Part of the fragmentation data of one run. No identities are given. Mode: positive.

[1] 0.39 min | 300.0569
Main peaks, over 25%: 138.8694 245.1183 253.2404 286.0302

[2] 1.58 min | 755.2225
Other peaks, up to 25%: 255.0840
Main peaks, over 25%: 157.0110 389.1059

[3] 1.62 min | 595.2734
Main peaks, over 25%: 86.0966 116.0708 229.1550

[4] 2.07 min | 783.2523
Other peaks, up to 25%: 269.0994
Main peaks, over 25%: 157.0110 403.1215

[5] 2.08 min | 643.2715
Main peaks, over 25%: 116.0707 120.0808 263.1389

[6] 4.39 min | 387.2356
Other peaks, up to 25%: 185.0424 259.1154 284.2578 313.1621
Main peaks, over 25%: 387.2361

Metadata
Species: Amycolatopsis
Acquired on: Q-Exactive
Study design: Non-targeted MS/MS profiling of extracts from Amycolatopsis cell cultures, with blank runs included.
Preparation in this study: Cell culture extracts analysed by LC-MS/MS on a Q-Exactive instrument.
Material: cell culture extract
Method: Q-Exactive LC-MS/MS
Dataset: Amycolatopsis Extracts
